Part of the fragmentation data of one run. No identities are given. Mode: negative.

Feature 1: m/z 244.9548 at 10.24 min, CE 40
strong (>30%): 142.9252 244.9555
medium (5-30%): 143.9255

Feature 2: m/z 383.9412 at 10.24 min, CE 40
strong (>30%): 59.0140 235.9735
medium (5-30%): 60.0269 207.9802 226.8250 321.2821

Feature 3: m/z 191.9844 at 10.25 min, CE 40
strong (>30%): 59.0141
medium (5-30%): 107.9268
weak (<5%): 136.0212

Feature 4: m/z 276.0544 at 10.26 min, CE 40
strong (>30%): 130.0173 131.0143 143.9260 145.0301 276.0569
medium (5-30%): 53.9213 144.0325

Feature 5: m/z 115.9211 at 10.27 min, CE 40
strong (>30%): 99.9261 115.9210

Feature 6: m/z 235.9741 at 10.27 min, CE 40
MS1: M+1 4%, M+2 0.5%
strong (>30%): 59.0140
medium (5-30%): 191.9846
weak (<5%): 235.9740

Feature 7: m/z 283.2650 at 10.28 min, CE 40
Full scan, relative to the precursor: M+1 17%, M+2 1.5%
strong (>30%): 283.2650
weak (<5%): 283.1600 283.1909 283.3423

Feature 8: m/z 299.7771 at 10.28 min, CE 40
strong (>30%): 199.8516 299.7768
medium (5-30%): 105.9600 172.9478

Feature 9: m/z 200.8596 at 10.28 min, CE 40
strong (>30%): 99.9261 200.8598
medium (5-30%): 59.0141
weak (<5%): 100.9261

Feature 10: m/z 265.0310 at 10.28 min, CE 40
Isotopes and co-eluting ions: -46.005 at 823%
strong (>30%): 133.0094 142.9255
medium (5-30%): 84.0327 131.0142 220.9033 221.0237 246.0697 265.0321

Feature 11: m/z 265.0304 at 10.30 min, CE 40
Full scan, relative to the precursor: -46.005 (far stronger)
strong (>30%): 133.0098 142.9255 221.0247
medium (5-30%): 51.0008 131.0146 265.0313

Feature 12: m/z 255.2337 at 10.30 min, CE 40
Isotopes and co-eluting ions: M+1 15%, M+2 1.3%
strong (>30%): 255.2336
weak (<5%): 63.8078

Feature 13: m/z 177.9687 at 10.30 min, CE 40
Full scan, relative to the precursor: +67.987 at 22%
strong (>30%): 59.0140
weak (<5%): 90.9239

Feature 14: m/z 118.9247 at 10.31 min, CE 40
strong (>30%): 118.9246
medium (5-30%): 101.9242
weak (<5%): 99.9262

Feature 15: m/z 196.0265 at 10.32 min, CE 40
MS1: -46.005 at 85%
strong (>30%): 78.0242 90.0306 132.0121 133.0097 176.9743

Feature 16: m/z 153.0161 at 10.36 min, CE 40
strong (>30%): 133.0096
medium (5-30%): 120.8977 153.0167

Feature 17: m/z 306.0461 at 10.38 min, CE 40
strong (>30%): 174.0250 175.0215 288.0348 302.2924 306.0463
medium (5-30%): 71.9109 130.0171 131.0137 296.1683

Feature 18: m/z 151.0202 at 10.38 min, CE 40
strong (>30%): 131.0142 136.0173
medium (5-30%): 118.9007 132.0132 151.0229

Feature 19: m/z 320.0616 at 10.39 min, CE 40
strong (>30%): 56.1443 119.2040 135.7930

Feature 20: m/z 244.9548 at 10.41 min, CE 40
strong (>30%): 142.9254 244.9550
medium (5-30%): 143.9258
weak (<5%): 71.0882

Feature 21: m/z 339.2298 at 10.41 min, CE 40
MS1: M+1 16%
strong (>30%): 339.2296
medium (5-30%): 54.8192 80.3778 80.7090 102.8342 110.2284 112.3552 134.9241 158.3492 261.0355

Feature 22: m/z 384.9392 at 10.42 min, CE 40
strong (>30%): 59.0139
medium (5-30%): 116.9177 185.0690 193.9637 252.9229 302.2763 302.3102

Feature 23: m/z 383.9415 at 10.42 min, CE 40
strong (>30%): 59.0140 235.9743
medium (5-30%): 59.9418 83.9648 246.1003

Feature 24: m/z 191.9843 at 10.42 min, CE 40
strong (>30%): 59.0140
medium (5-30%): 107.9265

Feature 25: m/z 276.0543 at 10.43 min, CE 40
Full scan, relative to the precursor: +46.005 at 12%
strong (>30%): 130.0180 131.0144 232.0456 276.0570
medium (5-30%): 50.9557 63.9199 142.9264 144.0336 145.0298 208.0444

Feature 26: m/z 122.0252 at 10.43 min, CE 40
strong (>30%): 66.0350 94.0302 122.0251
medium (5-30%): 59.9648

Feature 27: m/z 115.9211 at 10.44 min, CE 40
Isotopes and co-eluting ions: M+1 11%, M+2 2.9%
strong (>30%): 99.9261 115.9210

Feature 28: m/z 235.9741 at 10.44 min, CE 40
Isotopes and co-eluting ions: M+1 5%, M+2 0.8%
strong (>30%): 59.0140
medium (5-30%): 191.9846 235.9741

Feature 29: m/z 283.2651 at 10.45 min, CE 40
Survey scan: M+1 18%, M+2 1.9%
strong (>30%): 283.2649
weak (<5%): 70.8154

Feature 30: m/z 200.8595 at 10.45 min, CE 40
strong (>30%): 99.9261 200.8597
medium (5-30%): 59.0140
weak (<5%): 100.9263

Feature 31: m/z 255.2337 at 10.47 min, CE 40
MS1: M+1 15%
strong (>30%): 255.2338
weak (<5%): 237.2237

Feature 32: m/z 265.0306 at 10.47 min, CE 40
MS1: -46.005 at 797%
strong (>30%): 133.0095 142.9255
medium (5-30%): 55.9113 80.9654 83.9444 131.0142 201.9829 221.0242 240.9889 265.0313

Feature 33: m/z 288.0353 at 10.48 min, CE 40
strong (>30%): 288.0359
medium (5-30%): 52.6006 56.9472 58.2156 74.1143 95.8421

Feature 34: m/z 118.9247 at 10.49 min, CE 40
strong (>30%): 118.9247
medium (5-30%): 101.9243
weak (<5%): 55.0036 99.9260

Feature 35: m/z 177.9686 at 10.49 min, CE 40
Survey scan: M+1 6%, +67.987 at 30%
strong (>30%): 59.0140
weak (<5%): 50.9502 60.9636 91.9316 150.9346

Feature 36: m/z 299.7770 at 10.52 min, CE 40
strong (>30%): 199.8519 299.7760
medium (5-30%): 102.0275 139.0110

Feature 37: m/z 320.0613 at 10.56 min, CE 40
strong (>30%): 62.4583 63.9584 80.2372 89.2408 89.4145 94.4877 112.9284 114.1691 120.6337 183.5412

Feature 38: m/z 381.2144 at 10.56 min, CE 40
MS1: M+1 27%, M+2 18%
strong (>30%): 59.0138 118.9979 197.0153 280.6977

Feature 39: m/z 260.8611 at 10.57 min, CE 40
strong (>30%): 130.0177 131.0141 142.9252
medium (5-30%): 129.0213 217.0357 218.0323 242.8519 243.0312 260.8619
weak (<5%): 82.8900

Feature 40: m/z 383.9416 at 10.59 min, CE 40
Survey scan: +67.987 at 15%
strong (>30%): 59.0140
medium (5-30%): 234.0349 235.9715

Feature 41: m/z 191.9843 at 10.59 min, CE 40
strong (>30%): 59.0140
weak (<5%): 107.9269

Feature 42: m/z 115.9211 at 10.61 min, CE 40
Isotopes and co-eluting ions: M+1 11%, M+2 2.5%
strong (>30%): 99.9261 115.9210
weak (<5%): 100.9262

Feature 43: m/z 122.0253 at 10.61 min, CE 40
strong (>30%): 66.0352 94.0302 122.0252

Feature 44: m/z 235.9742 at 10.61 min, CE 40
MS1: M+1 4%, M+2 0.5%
strong (>30%): 59.0140
medium (5-30%): 191.9845 235.9743

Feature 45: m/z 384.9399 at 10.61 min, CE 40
strong (>30%): 59.0139
medium (5-30%): 92.0727 121.0117 149.8511 285.3290

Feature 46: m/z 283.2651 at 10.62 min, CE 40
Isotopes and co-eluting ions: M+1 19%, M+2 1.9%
strong (>30%): 283.2650
weak (<5%): 70.8154

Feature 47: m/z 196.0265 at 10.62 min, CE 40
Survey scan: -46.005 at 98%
strong (>30%): 127.8564 132.0132 133.0094 176.0199 177.8975

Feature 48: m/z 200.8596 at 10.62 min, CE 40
strong (>30%): 99.9261 200.8597
weak (<5%): 59.0141 100.9262

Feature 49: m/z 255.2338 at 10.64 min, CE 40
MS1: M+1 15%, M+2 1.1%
strong (>30%): 255.2337
weak (<5%): 255.1584 255.1658 255.2972

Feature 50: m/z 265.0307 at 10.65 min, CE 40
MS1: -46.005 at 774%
strong (>30%): 133.0096 142.9255 265.0311
medium (5-30%): 131.0133 221.0239 255.2746

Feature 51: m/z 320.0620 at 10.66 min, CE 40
strong (>30%): 57.0197 88.0209 280.1967 302.3031

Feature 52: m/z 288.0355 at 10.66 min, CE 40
strong (>30%): 288.0352
medium (5-30%): 59.0139 172.9513 197.1252 227.1594

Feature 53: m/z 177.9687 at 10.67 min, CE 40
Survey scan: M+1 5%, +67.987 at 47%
strong (>30%): 59.0141
weak (<5%): 129.9036 177.9687

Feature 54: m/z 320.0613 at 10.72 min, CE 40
strong (>30%): 83.6304 214.5534 263.9539 302.3073

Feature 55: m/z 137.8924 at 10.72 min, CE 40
strong (>30%): 137.8917
medium (5-30%): 59.0759 63.2688 64.0712 66.2403

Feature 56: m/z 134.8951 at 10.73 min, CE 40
strong (>30%): 134.8950
weak (<5%): 83.8755 99.9262

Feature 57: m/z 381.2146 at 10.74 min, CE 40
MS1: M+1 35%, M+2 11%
strong (>30%): 59.0140
medium (5-30%): 54.7312 60.8757 78.9164 83.6291 88.8208 97.7202 104.1008 107.2082

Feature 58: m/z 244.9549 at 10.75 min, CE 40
strong (>30%): 142.9254 244.9553
medium (5-30%): 143.9255
weak (<5%): 226.8553

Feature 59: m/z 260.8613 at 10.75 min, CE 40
strong (>30%): 129.0212 130.0176 131.0139 142.9253
medium (5-30%): 217.0355 218.0316 242.8512 243.0322 260.8613
weak (<5%): 60.9524

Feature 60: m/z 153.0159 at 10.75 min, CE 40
strong (>30%): 133.0098
medium (5-30%): 74.9742 104.2249 153.0163

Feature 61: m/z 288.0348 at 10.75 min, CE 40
strong (>30%): 142.9245 288.0354
medium (5-30%): 59.0140 236.3004

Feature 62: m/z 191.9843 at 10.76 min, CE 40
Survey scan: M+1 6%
strong (>30%): 59.0141
medium (5-30%): 107.9265
weak (<5%): 73.8972 129.9011 168.1935

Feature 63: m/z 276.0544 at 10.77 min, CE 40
strong (>30%): 130.0178 131.0141 142.9253 143.9248 144.0332 145.0304 232.0473
medium (5-30%): 75.8968 136.1570 276.0543

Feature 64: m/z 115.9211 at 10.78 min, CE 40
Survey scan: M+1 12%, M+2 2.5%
strong (>30%): 99.9261 115.9210

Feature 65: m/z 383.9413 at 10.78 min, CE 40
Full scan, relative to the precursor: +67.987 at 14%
strong (>30%): 59.0140
medium (5-30%): 80.9097 151.0868 180.9075 238.2452 247.0559 248.9526 276.2461

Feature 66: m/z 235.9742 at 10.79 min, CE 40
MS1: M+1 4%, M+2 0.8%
strong (>30%): 59.0140
medium (5-30%): 191.9846 235.9741

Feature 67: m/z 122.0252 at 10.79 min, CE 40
strong (>30%): 66.0350 94.0302 122.0251
medium (5-30%): 67.9272

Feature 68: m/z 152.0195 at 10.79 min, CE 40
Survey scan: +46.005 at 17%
strong (>30%): 132.0133 133.0092
medium (5-30%): 152.0202

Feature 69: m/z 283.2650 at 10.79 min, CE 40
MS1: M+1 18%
strong (>30%): 283.2650
weak (<5%): 70.8155

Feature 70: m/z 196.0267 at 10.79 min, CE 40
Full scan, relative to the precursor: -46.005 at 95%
strong (>30%): 69.9554 117.0176 132.0137 133.0096 176.0195

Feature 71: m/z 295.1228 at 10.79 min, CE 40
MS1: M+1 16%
strong (>30%): 80.9655 295.1234
medium (5-30%): 53.0561 219.1267

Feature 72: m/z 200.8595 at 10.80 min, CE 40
strong (>30%): 99.9261 200.8597
weak (<5%): 59.0141 100.9262

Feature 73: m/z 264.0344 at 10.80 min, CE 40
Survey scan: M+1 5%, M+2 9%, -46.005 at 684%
strong (>30%): 132.0130 133.0096 264.0356
medium (5-30%): 130.0179 131.0146 142.9255 220.0280 239.9762 246.0242 250.9649

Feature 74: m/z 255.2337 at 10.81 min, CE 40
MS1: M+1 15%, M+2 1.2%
strong (>30%): 255.2337
weak (<5%): 191.1089

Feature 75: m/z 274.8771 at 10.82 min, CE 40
strong (>30%): 130.0175 142.9256 260.8617
medium (5-30%): 129.0208 131.0143 144.0336 171.8501 202.9715 242.8510

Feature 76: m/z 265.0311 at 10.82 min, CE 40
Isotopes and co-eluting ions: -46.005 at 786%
strong (>30%): 133.0096 142.9256 265.0303
medium (5-30%): 52.9859 85.9832 131.0147 150.8946 221.0255

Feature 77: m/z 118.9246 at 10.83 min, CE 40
strong (>30%): 118.9246
medium (5-30%): 101.9242
weak (<5%): 88.9602 99.9259 101.9308

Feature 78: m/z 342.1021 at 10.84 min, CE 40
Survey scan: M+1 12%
strong (>30%): 63.0066 115.9216 116.9290 195.8480 216.0089 268.8716 271.9653 342.1016

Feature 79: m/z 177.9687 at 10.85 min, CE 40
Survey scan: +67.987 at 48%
strong (>30%): 59.0140
medium (5-30%): 172.9470
weak (<5%): 50.4081 60.2222 176.2337

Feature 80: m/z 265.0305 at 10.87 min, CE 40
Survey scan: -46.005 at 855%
strong (>30%): 133.0094 142.9255 265.0305
medium (5-30%): 131.0143 221.0243

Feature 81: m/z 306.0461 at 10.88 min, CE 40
strong (>30%): 174.0244 175.0210 288.0360 302.2896 306.0456
medium (5-30%): 89.0190 90.1184 103.1097 130.0175 131.0142

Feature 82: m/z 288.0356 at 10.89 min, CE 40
strong (>30%): 142.9266 288.0356
medium (5-30%): 73.0739 86.0777 109.0889

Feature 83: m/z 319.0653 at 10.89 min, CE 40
strong (>30%): 55.9929 59.0138 71.0993 116.9287 117.8746 142.9253 147.0048 215.9158

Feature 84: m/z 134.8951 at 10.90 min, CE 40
strong (>30%): 134.8950
medium (5-30%): 99.9261

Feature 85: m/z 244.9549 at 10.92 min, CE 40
strong (>30%): 142.9253 244.9555
medium (5-30%): 143.9257

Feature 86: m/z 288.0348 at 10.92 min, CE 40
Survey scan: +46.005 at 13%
strong (>30%): 142.9258 288.0346
medium (5-30%): 76.0347 250.8997 260.1728

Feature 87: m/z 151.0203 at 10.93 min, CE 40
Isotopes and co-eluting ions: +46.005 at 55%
strong (>30%): 131.0142 136.0173
medium (5-30%): 108.0441 118.9002 130.9582 132.0133

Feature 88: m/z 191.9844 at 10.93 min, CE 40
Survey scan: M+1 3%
strong (>30%): 59.0140
weak (<5%): 98.9625 105.0182 146.9873

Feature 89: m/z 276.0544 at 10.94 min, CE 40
strong (>30%): 130.0177 131.0136 142.9252 144.0333 145.0297 276.0546
medium (5-30%): 149.1266 232.0464

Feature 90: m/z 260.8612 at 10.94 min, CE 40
strong (>30%): 130.0176 131.0141 142.9252
medium (5-30%): 129.0212 217.0354 218.0315 242.8510 243.0325 260.8611
weak (<5%): 80.9691

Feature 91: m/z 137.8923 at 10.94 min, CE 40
strong (>30%): 137.8920
medium (5-30%): 60.3927 60.7622 112.2205

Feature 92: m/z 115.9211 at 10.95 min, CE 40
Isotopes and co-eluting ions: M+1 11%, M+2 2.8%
strong (>30%): 99.9261 115.9210
weak (<5%): 100.9263

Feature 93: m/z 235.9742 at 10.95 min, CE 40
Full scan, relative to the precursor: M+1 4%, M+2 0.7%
strong (>30%): 59.0140
medium (5-30%): 191.9845
weak (<5%): 235.9743

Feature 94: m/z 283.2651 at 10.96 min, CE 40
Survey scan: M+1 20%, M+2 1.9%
strong (>30%): 283.2650
weak (<5%): 70.8154

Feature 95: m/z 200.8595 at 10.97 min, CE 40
strong (>30%): 99.9261 200.8597
weak (<5%): 59.0140 100.9262

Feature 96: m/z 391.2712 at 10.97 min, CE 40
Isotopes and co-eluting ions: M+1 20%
strong (>30%): 85.0297 391.2699
medium (5-30%): 158.1254 172.9476 251.7910 268.0195 329.9318

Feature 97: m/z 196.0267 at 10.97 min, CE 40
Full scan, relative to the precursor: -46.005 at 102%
strong (>30%): 116.9287 132.0134 133.0101 176.0192
medium (5-30%): 56.9035 62.0365

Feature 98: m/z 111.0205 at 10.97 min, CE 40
strong (>30%): 57.9324 97.0882 111.0200

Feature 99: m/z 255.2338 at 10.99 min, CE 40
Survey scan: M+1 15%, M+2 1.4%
strong (>30%): 255.2337
weak (<5%): 255.1570 255.1677 255.2972

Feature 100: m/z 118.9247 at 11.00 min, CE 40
strong (>30%): 118.9247
weak (<5%): 94.9156 96.8972 99.9259 101.9243 101.9307

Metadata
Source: Mus musculus
Mass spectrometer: Thermo Q Exactive HF hybrid Orbitrap
Strain: FVB129 (wild-type control for FMR1)
Material: anterior cingulate cortex
Genotype: wild type
This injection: chromatography: Reversed phase; Thermo Hypersil GOLD aQ (100 x 2.1mm,1.9um)
Project: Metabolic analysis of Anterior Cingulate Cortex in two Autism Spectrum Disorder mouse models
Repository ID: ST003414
